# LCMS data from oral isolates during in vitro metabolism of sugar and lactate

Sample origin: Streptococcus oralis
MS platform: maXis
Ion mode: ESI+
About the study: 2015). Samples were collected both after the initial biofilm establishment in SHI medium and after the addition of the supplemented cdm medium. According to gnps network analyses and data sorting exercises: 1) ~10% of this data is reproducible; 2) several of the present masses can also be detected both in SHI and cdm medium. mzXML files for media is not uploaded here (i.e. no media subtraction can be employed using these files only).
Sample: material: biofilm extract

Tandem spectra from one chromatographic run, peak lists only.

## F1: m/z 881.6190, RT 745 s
(881.620 100)
(877.641 12)
(862.832 12)
(807.483 13)
(767.128 12)
(583.108 13)
(307.282 12)
(226.954 12)
(205.206 12)
(145.049 12)

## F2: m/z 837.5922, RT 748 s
(837.592 100)
(835.660 76)
(834.523 15)
(776.585 14)
(655.639 11)
(653.593 19)
(652.600 15)
(226.954 10)
(184.071 40)
(146.982 18)

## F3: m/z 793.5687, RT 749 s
(793.559 100)
(791.524 13)
(728.409 9)
(699.471 9)
(611.522 8)
(513.410 12)
(236.163 9)
(207.889 10)
(184.070 13)
(107.055 9)

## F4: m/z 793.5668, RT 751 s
(793.565 100)
(790.625 12)
(789.588 14)
(641.701 13)
(589.145 13)
(381.290 15)
(327.223 13)
(173.082 16)
(146.983 16)
(124.998 13)

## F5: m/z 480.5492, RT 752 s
(480.549 56)
(464.518 10)
(442.133 18)
(441.133 68)
(440.136 38)
(439.130 100)
(285.054 10)
(172.117 18)
(140.145 17)
(116.053 26)

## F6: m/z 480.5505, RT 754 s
(480.546 44)
(442.135 15)
(441.131 49)
(440.131 27)
(439.131 100)
(297.018 7)
(254.280 9)
(203.985 7)
(172.114 11)
(116.051 37)

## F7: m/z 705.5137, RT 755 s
(705.515 100)
(651.503 11)
(565.546 16)
(564.545 15)
(563.539 39)
(395.199 12)
(326.982 11)
(185.079 11)
(184.072 17)
(123.116 11)

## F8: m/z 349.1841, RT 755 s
(349.181 100)
(347.238 12)
(346.893 10)
(333.274 11)
(330.290 11)
(324.181 11)
(296.339 10)
(236.931 10)
(233.221 13)
(184.075 12)

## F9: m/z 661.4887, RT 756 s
(661.485 100)
(626.416 6)
(577.365 8)
(524.746 7)
(381.289 10)
(378.923 7)
(332.229 7)
(195.096 7)
(164.871 7)
(151.128 6)

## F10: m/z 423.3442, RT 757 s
(423.345 100)
(420.346 9)
(399.165 15)
(381.286 8)
(329.831 9)
(310.840 8)
(296.905 9)
(225.036 8)
(216.921 7)
(121.100 12)

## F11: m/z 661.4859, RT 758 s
(661.487 100)
(646.610 10)
(543.381 10)
(404.912 9)
(401.028 10)
(329.242 16)
(310.276 10)
(282.275 10)
(217.933 10)
(200.951 12)

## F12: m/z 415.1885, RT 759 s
(415.189 100)
(396.410 16)
(381.783 14)
(367.020 11)
(366.410 9)
(345.305 11)
(207.972 12)
(204.087 10)
(184.066 12)
(135.004 12)

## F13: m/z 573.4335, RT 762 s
(573.436 100)
(553.342 8)
(532.852 8)
(531.250 8)
(485.319 9)
(343.965 8)
(304.905 9)
(295.238 10)
(244.982 9)
(135.006 11)

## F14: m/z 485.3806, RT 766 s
(485.377 100)
(483.312 38)
(469.352 12)
(329.188 12)
(288.925 9)
(270.978 10)
(263.043 10)
(226.945 10)
(173.077 9)
(153.040 9)

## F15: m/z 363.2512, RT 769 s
(363.249 100)
(360.880 6)
(286.302 6)
(251.130 7)
(230.061 9)
(226.950 7)
(205.141 9)
(190.995 7)
(158.966 19)
(101.095 8)

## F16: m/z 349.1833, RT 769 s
(349.184 100)
(347.293 14)
(347.249 4)
(309.221 4)
(289.148 8)
(253.883 4)
(253.123 4)
(242.853 7)
(221.130 8)
(180.956 8)

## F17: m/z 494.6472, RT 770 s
(477.446 78)
(387.079 63)
(357.072 72)
(266.177 70)
(229.947 64)
(226.954 97)
(184.078 93)
(173.079 66)
(156.890 100)
(123.114 87)

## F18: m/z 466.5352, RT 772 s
(466.533 100)
(444.808 10)
(428.189 11)
(408.899 12)
(395.781 9)
(326.270 12)
(288.195 10)
(240.264 12)
(227.872 10)
(177.162 12)

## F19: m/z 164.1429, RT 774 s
(164.146 100)
(162.126 6)
(149.152 6)
(149.121 11)
(148.113 12)
(147.094 7)
(136.113 7)
(135.106 39)
(134.098 19)
(106.069 5)

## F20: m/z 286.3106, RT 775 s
(284.296 62)
(284.118 82)
(269.314 100)
(217.103 66)
(136.051 81)

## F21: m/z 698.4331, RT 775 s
(679.607 10)
(677.938 10)
(666.424 10)
(665.445 26)
(664.950 58)
(664.865 9)
(664.445 100)
(559.885 11)
(471.474 9)
(304.926 9)

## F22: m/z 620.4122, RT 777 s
(620.421 100)
(618.605 4)
(618.449 3)
(558.020 4)
(540.011 7)
(415.966 5)
(352.912 3)
(177.117 3)
(150.127 9)
(135.004 3)

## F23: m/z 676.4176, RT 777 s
(643.930 31)
(643.438 36)
(642.937 83)
(642.664 14)
(642.431 100)
(541.904 14)
(404.904 14)
(336.925 16)
(257.937 13)
(217.168 13)

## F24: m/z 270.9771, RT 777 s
(246.158 100)
(233.194 72)
(195.010 73)
(190.001 69)
(135.005 69)
(131.085 87)

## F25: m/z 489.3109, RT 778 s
(487.468 47)
(487.385 67)
(486.343 68)
(447.295 49)
(352.893 49)
(350.076 47)
(309.129 100)
(291.125 47)
(265.954 46)
(216.921 63)

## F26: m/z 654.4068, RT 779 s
(652.670 15)
(621.922 20)
(621.413 30)
(620.912 100)
(620.409 70)
(619.957 12)
(619.630 13)
(598.382 21)
(298.172 14)
(200.949 17)

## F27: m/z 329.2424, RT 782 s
(329.243 100)
(327.219 18)
(305.292 14)
(304.296 11)
(303.285 11)
(287.320 12)
(286.282 20)
(285.286 10)
(249.256 11)
(134.999 12)

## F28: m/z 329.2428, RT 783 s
(329.240 100)
(327.213 6)
(305.307 8)
(301.131 8)
(290.890 9)
(287.273 6)
(286.990 6)
(286.280 12)
(218.868 7)
(102.062 8)

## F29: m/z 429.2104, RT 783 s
(429.209 100)
(427.300 6)
(405.196 6)
(359.317 6)
(358.310 6)
(347.183 6)
(226.949 12)
(204.960 5)
(191.009 6)
(146.983 7)

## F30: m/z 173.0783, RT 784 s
(173.078 100)
(161.123 6)
(159.091 9)
(158.095 8)
(153.962 8)
(136.104 8)
(135.099 6)
(134.099 8)
(132.083 10)
(128.061 12)

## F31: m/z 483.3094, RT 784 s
(483.306 100)
(481.554 19)
(480.550 21)
(464.522 6)
(414.232 6)
(407.314 6)
(343.149 7)
(329.172 6)
(218.113 6)
(189.015 7)

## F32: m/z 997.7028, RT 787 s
(997.702 100)
(909.732 7)
(726.552 9)
(685.433 17)
(338.102 13)
(337.113 8)
(335.250 7)
(239.961 8)
(226.951 20)
(200.949 8)

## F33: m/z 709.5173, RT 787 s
(709.510 74)
(664.452 42)
(663.451 83)
(607.393 38)
(552.334 20)
(551.324 72)
(496.266 44)
(495.263 100)
(439.201 34)
(184.075 33)

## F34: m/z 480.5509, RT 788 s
(480.550 100)
(478.355 10)
(478.237 11)
(424.269 10)
(369.170 12)
(351.203 12)
(343.138 11)
(254.283 10)
(189.140 11)
(127.108 13)

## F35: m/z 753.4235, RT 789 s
(753.416 29)
(751.596 21)
(711.365 12)
(686.435 56)
(685.434 100)
(548.977 12)
(281.153 12)
(184.070 13)
(120.968 19)
(111.115 14)

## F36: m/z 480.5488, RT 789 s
(480.551 100)
(445.312 16)
(387.937 13)
(364.874 13)
(345.065 14)
(283.313 12)
(226.951 12)
(203.905 12)
(198.219 13)
(155.141 12)

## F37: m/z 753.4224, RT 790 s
(753.418 8)
(691.410 12)
(687.442 20)
(686.436 53)
(685.433 100)
(589.553 13)
(439.226 9)
(270.982 8)
(216.920 16)
(164.006 9)

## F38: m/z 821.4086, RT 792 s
(687.428 15)
(686.440 54)
(685.435 100)
(488.815 18)
(270.971 12)
(263.163 14)
(226.955 24)
(185.073 13)
(164.141 37)
(153.140 12)

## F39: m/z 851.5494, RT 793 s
(670.608 16)
(483.307 30)
(437.269 29)
(391.189 17)
(311.023 16)
(242.952 16)
(226.949 18)
(190.139 28)
(189.138 100)
(188.164 20)

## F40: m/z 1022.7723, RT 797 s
(882.867 7)
(726.456 7)
(687.439 10)
(686.434 52)
(685.436 100)
(666.485 7)
(552.522 7)
(362.924 25)
(360.317 7)
(226.951 24)

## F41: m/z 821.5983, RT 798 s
(821.597 26)
(804.398 13)
(687.439 16)
(686.438 30)
(685.437 100)
(488.837 9)
(226.952 11)
(164.142 18)
(161.109 21)
(150.128 15)

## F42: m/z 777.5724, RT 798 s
(777.567 100)
(775.604 17)
(774.639 13)
(581.418 13)
(450.163 13)
(311.283 12)
(219.166 12)
(200.949 12)
(150.124 14)
(136.107 12)

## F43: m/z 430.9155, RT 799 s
(429.310 10)
(375.198 10)
(348.282 12)
(331.236 12)
(250.877 11)
(226.952 100)
(161.065 13)
(158.962 24)
(150.134 15)
(109.100 13)

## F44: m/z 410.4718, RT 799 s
(410.473 100)
(408.333 12)
(364.884 12)
(349.181 11)
(301.135 12)
(296.881 15)
(271.205 12)
(258.058 11)
(185.068 15)
(109.098 12)

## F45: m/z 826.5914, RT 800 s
(687.435 8)
(685.434 9)
(226.954 12)
(217.106 6)
(200.954 5)
(165.146 13)
(164.142 100)
(162.129 9)
(161.107 14)
(134.999 8)

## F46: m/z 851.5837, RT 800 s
(685.443 9)
(670.620 7)
(372.930 8)
(313.203 8)
(226.950 9)
(217.106 9)
(191.149 10)
(190.142 18)
(189.137 100)
(149.122 8)

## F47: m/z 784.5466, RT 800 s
(782.634 15)
(700.983 13)
(495.272 15)
(226.947 21)
(200.952 15)
(184.072 36)
(146.981 21)
(124.085 27)
(123.094 22)
(122.096 100)

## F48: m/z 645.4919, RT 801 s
(645.491 100)
(608.433 5)
(507.802 3)
(369.874 3)
(283.075 4)
(270.975 3)
(233.120 3)
(216.923 3)
(184.897 4)
(150.138 4)

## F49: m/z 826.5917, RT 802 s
(824.512 8)
(689.851 6)
(686.432 8)
(685.438 9)
(428.291 7)
(184.068 7)
(165.144 17)
(164.143 100)
(162.131 12)
(161.107 12)

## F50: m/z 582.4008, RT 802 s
(582.400 100)
(580.410 17)
(579.665 12)
(568.442 12)
(514.863 15)
(514.800 16)
(414.767 12)
(303.183 12)
(242.859 14)
(175.950 12)

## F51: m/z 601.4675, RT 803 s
(601.462 100)
(599.545 5)
(599.464 6)
(598.538 5)
(519.725 4)
(464.905 4)
(394.887 4)
(336.936 5)
(200.954 4)
(135.004 4)

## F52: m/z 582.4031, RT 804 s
(582.401 100)
(580.427 12)
(543.469 11)
(542.421 14)
(541.439 20)
(536.376 12)
(515.893 11)
(447.906 11)
(150.129 11)
(135.004 13)

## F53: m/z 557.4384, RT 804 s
(557.440 100)
(532.341 4)
(420.887 6)
(404.922 4)
(352.917 4)
(336.921 4)
(322.356 4)
(297.269 4)
(226.952 6)
(158.961 5)

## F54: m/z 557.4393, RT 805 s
(557.439 100)
(555.289 5)
(533.232 6)
(405.937 6)
(393.215 5)
(352.892 8)
(287.968 5)
(172.112 5)
(158.960 6)
(135.002 5)

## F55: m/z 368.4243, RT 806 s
(368.425 100)
(347.231 7)
(328.993 9)
(303.130 6)
(231.876 9)
(224.230 8)
(197.155 11)
(193.088 7)
(173.150 10)
(132.101 10)

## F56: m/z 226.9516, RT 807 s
(197.105 64)
(186.992 63)
(184.981 100)
(167.169 70)
(167.058 63)
(166.156 61)
(159.136 54)
(156.065 52)
(150.956 56)
(129.994 55)

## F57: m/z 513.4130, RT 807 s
(513.411 100)
(511.572 13)
(510.557 13)
(510.318 7)
(307.955 6)
(254.825 6)
(254.282 8)
(242.924 7)
(239.961 6)
(226.955 13)

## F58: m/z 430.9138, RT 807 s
(429.395 9)
(429.323 13)
(428.287 9)
(387.349 9)
(322.967 9)
(227.953 8)
(226.950 100)
(163.148 8)
(158.962 21)
(150.133 11)

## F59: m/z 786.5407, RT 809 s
(786.532 100)
(784.679 16)
(647.567 34)
(628.744 16)
(311.934 17)
(268.869 17)
(226.951 30)
(184.073 32)
(158.968 19)
(150.125 23)

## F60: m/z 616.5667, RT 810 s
(616.563 100)
(614.726 9)
(614.642 9)
(614.535 9)
(613.445 9)
(547.854 10)
(284.816 9)
(256.863 10)
(190.929 9)
(136.109 15)

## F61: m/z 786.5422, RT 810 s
(786.541 100)
(784.741 18)
(663.468 20)
(650.867 20)
(270.977 21)
(226.946 23)
(184.076 21)
(150.124 23)
(124.090 17)
(122.095 21)

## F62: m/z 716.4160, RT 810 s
(716.414 100)
(714.367 15)
(673.639 15)
(577.569 17)
(446.882 19)
(226.954 16)
(200.949 15)
(184.073 21)
(165.140 14)
(139.112 15)

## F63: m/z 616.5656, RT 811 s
(616.563 100)
(614.578 6)
(581.394 6)
(561.291 6)
(412.856 6)
(404.916 7)
(362.925 7)
(208.909 6)
(150.128 14)
(136.111 11)

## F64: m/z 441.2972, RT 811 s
(441.294 100)
(439.328 17)
(439.272 8)
(402.026 12)
(401.031 9)
(375.020 9)
(360.680 11)
(335.724 8)
(315.175 9)
(306.893 8)

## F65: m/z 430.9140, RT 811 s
(429.317 8)
(429.239 8)
(318.867 10)
(297.162 9)
(289.158 8)
(227.954 10)
(226.949 100)
(159.967 12)
(158.964 30)
(138.127 9)

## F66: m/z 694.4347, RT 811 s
(694.431 65)
(691.697 9)
(691.557 8)
(425.142 36)
(424.139 100)
(396.140 9)
(226.949 10)
(200.952 9)
(158.963 11)
(150.131 18)

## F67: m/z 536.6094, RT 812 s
(536.610 100)
(513.280 9)
(401.129 9)
(336.923 9)
(293.217 12)
(234.896 12)
(229.042 12)
(217.112 10)
(129.992 11)
(123.119 9)

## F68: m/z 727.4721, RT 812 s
(727.470 33)
(724.683 12)
(724.475 8)
(687.445 11)
(686.442 51)
(685.436 100)
(589.545 8)
(226.948 8)
(150.126 12)
(136.112 11)

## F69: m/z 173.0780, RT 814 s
(173.078 100)
(159.094 12)
(135.107 10)
(134.104 9)
(121.100 10)

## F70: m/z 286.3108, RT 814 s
(286.311 100)
(284.291 21)
(273.109 9)
(270.125 10)
(269.311 13)
(240.875 8)
(232.125 13)
(218.912 12)
(216.919 13)
(209.174 10)

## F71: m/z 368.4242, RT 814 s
(368.425 100)
(366.178 15)
(322.353 12)
(308.949 10)
(243.213 10)
(223.242 12)
(184.893 16)
(164.149 9)
(125.130 12)
(95.072 14)

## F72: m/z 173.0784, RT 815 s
(173.078 100)
(159.096 7)
(158.104 11)
(135.100 8)

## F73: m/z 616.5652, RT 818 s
(616.563 100)
(614.558 5)
(614.508 3)
(612.411 3)
(576.501 3)
(558.037 3)
(544.245 3)
(267.162 3)
(150.129 5)
(135.003 3)

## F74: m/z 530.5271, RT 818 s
(530.528 100)
(528.538 13)
(528.446 17)
(500.051 10)
(460.414 10)
(394.879 14)
(336.926 17)
(226.947 24)
(190.921 12)
(135.002 11)

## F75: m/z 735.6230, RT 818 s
(735.615 100)
(733.637 18)
(732.541 20)
(563.501 17)
(527.878 17)
(371.966 16)
(362.928 17)
(226.947 42)
(200.954 29)
(134.999 24)

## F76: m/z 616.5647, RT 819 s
(616.565 100)
(614.545 6)
(613.572 5)
(612.923 4)
(332.287 4)
(310.305 4)
(284.940 4)
(173.074 3)
(158.971 4)
(136.114 6)

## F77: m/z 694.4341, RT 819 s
(694.432 50)
(692.458 5)
(691.789 7)
(691.462 5)
(426.135 20)
(425.142 28)
(424.139 100)
(396.140 11)
(226.948 6)
(150.128 6)

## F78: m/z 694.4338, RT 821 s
(694.432 77)
(430.919 5)
(427.130 5)
(426.134 10)
(425.146 26)
(424.141 100)
(398.151 5)
(396.142 16)
(226.950 6)
(150.130 12)

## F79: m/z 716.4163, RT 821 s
(716.416 100)
(714.767 7)
(692.584 7)
(421.882 6)
(270.986 7)
(216.923 8)
(200.945 10)
(158.963 14)
(150.128 6)
(116.053 6)

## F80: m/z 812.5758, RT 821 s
(768.690 5)
(702.877 5)
(537.922 6)
(531.410 6)
(226.951 8)
(184.073 10)
(151.130 17)
(150.128 100)
(135.104 9)
(129.989 5)

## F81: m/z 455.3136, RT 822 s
(455.313 100)
(453.292 11)
(452.511 22)
(415.311 11)
(393.224 8)
(389.175 10)
(287.978 11)
(187.039 10)
(184.881 8)
(173.127 10)

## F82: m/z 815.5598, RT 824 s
(815.559 58)
(813.683 17)
(776.578 13)
(492.549 25)
(270.975 22)
(226.947 21)
(216.921 16)
(184.072 30)
(151.131 29)
(150.127 100)

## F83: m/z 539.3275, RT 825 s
(539.322 69)
(537.610 44)
(536.615 100)
(521.514 21)
(520.508 38)
(500.279 17)
(499.274 41)
(497.277 19)
(264.266 42)
(200.949 17)

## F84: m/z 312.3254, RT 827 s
(312.325 100)
(310.139 11)
(298.158 12)
(296.141 13)
(275.281 12)
(268.292 12)
(245.107 10)
(240.177 10)
(220.929 12)
(184.887 11)

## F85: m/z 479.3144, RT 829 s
(479.312 100)
(324.378 6)
(313.087 6)
(280.091 8)
(278.094 14)
(267.092 6)
(256.264 12)
(243.943 10)
(237.167 8)
(127.148 6)

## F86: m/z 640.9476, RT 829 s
(640.943 100)
(597.506 17)
(596.609 16)
(594.578 28)
(436.207 18)
(362.929 17)
(340.309 16)
(324.199 16)
(315.882 17)
(311.308 16)

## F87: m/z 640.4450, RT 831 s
(640.443 100)
(637.531 11)
(472.915 8)
(352.901 8)
(328.312 10)
(310.309 16)
(283.278 11)
(150.128 10)
(136.113 13)
(130.157 13)

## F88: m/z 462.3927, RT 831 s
(462.389 100)
(459.447 26)
(459.409 44)
(328.888 23)
(270.977 22)
(265.962 24)
(242.286 25)
(226.950 42)
(217.097 22)
(135.006 33)

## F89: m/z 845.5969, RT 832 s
(845.595 100)
(843.687 11)
(843.581 13)
(804.630 9)
(784.635 9)
(625.858 14)
(226.954 11)
(217.106 11)
(150.127 22)
(136.111 14)

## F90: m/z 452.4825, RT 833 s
(452.480 100)
(305.168 8)
(269.114 7)
(257.262 7)
(246.961 8)
(228.234 7)
(198.132 7)
(171.025 7)
(136.112 8)
(102.092 9)

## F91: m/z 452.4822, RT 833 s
(452.483 100)
(450.410 9)
(386.171 9)
(334.340 11)
(256.279 12)
(228.231 26)
(200.202 10)
(173.080 11)
(171.186 9)
(102.086 11)

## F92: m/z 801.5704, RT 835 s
(801.569 100)
(799.584 5)
(798.671 4)
(735.584 4)
(505.337 4)
(238.908 4)
(226.952 11)
(151.133 4)
(150.129 11)
(136.107 4)

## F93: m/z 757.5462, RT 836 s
(757.543 100)
(754.583 4)
(420.885 4)
(230.923 4)
(220.081 4)
(190.155 4)
(150.127 8)
(135.103 4)
(134.106 4)
(107.966 4)

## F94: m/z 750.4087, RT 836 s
(747.848 11)
(747.652 19)
(746.850 17)
(712.384 21)
(711.376 65)
(710.382 59)
(709.384 100)
(216.918 14)
(150.127 22)
(136.118 12)

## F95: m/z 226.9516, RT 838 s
(225.141 48)
(212.140 87)
(184.206 48)
(183.087 56)
(158.981 52)
(158.959 100)
(147.113 48)
(109.100 51)
(98.963 44)
(90.972 73)

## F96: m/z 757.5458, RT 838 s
(757.542 100)
(719.414 5)
(713.380 5)
(576.366 4)
(469.324 5)
(282.309 4)
(226.950 10)
(175.961 4)
(158.962 4)
(150.123 10)

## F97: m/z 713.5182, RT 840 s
(713.516 100)
(711.669 2)
(711.445 3)
(710.726 3)
(710.653 3)
(644.542 3)
(540.893 2)
(260.130 2)
(226.957 2)
(150.127 13)

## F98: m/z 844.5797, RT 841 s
(844.578 100)
(526.329 19)
(394.878 18)
(265.964 17)
(234.185 16)
(226.951 27)
(217.103 27)
(150.127 18)
(136.116 16)
(128.142 18)

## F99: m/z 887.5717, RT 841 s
(887.576 100)
(885.679 29)
(884.608 15)
(843.569 15)
(659.355 15)
(631.342 18)
(294.941 19)
(226.952 25)
(184.887 15)
(150.121 15)

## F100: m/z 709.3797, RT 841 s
(707.740 41)
(707.591 100)
(707.151 39)
(706.183 51)
(244.072 67)
(181.997 57)
(173.134 42)
(173.074 38)
(150.126 88)
(137.133 42)

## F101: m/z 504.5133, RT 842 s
(504.514 100)
(502.510 40)
(502.421 28)
(491.128 26)
(433.439 27)
(294.933 26)
(256.261 36)
(243.952 30)
(234.978 27)
(196.982 26)

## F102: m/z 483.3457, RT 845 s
(483.341 100)
(481.551 18)
(481.374 8)
(481.331 18)
(480.550 31)
(480.507 14)
(464.441 9)
(417.203 8)
(343.179 9)
(158.968 9)

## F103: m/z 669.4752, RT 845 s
(669.467 100)
(667.789 18)
(667.626 20)
(667.455 16)
(666.640 19)
(647.426 11)
(312.299 12)
(226.947 14)
(200.946 14)
(150.128 15)

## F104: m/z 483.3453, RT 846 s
(483.344 100)
(481.545 11)
(481.275 6)
(480.545 20)
(466.434 5)
(344.190 6)
(321.218 4)
(287.199 5)
(226.966 6)
(173.082 4)

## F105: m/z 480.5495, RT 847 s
(480.546 100)
(478.521 21)
(413.217 21)
(411.386 21)
(270.985 29)
(256.261 21)
(226.250 28)
(205.033 19)
(135.002 23)
(130.126 26)

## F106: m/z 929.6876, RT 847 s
(925.759 14)
(485.298 12)
(484.344 32)
(483.344 100)
(470.336 37)
(469.329 82)
(466.531 17)
(329.166 31)
(270.975 15)
(242.934 11)

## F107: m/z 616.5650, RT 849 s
(616.567 85)
(614.562 18)
(614.511 14)
(614.092 13)
(613.434 13)
(483.338 14)
(327.195 11)
(295.936 10)
(173.077 100)
(135.000 12)

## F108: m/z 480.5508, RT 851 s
(480.549 100)
(478.360 26)
(477.494 25)
(465.502 18)
(455.445 21)
(256.298 25)
(200.127 24)
(175.031 27)
(168.998 17)
(90.970 21)

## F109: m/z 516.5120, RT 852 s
(516.513 100)
(514.526 8)
(473.354 8)
(338.223 11)
(268.263 9)
(245.921 9)
(226.948 16)
(176.990 9)
(158.967 8)
(134.999 9)

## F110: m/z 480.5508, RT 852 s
(480.551 100)
(478.437 28)
(441.319 19)
(369.350 16)
(311.930 21)
(284.907 16)
(254.280 18)
(226.949 18)
(216.927 17)
(167.991 16)

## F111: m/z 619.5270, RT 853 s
(617.573 88)
(617.488 42)
(616.575 100)
(581.470 61)
(540.025 52)
(333.086 37)
(322.911 37)
(267.960 49)
(136.109 33)
(129.987 35)

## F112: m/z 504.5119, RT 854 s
(504.514 100)
(502.342 15)
(501.526 13)
(501.379 12)
(456.843 13)
(388.850 14)
(284.291 13)
(231.062 12)
(218.922 19)
(149.024 12)

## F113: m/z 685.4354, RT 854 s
(685.443 65)
(683.629 21)
(683.436 19)
(682.712 16)
(682.649 16)
(619.525 17)
(164.146 16)
(151.132 15)
(150.127 100)
(134.999 25)

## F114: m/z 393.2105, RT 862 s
(393.210 100)
(391.359 12)
(391.210 11)
(391.107 10)
(363.157 10)
(284.309 11)
(245.116 10)
(226.947 21)
(158.961 22)
(129.987 9)

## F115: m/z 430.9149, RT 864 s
(376.286 6)
(376.178 7)
(362.926 7)
(265.957 7)
(226.951 100)
(218.922 7)
(158.962 25)
(144.987 8)
(131.067 7)
(124.892 8)

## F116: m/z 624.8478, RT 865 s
(623.023 39)
(622.027 100)
(583.492 18)
(420.885 33)
(373.969 19)
(226.950 20)
(218.915 20)
(204.973 18)
(158.963 24)
(150.125 31)

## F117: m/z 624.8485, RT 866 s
(623.035 34)
(622.643 15)
(622.029 100)
(540.004 17)
(486.930 10)
(477.986 11)
(420.887 19)
(340.356 14)
(226.952 19)
(217.116 10)

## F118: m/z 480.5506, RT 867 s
(480.547 100)
(441.114 7)
(435.115 6)
(347.009 7)
(265.957 6)
(261.123 10)
(256.303 6)
(135.103 6)
(129.983 6)
(90.979 7)
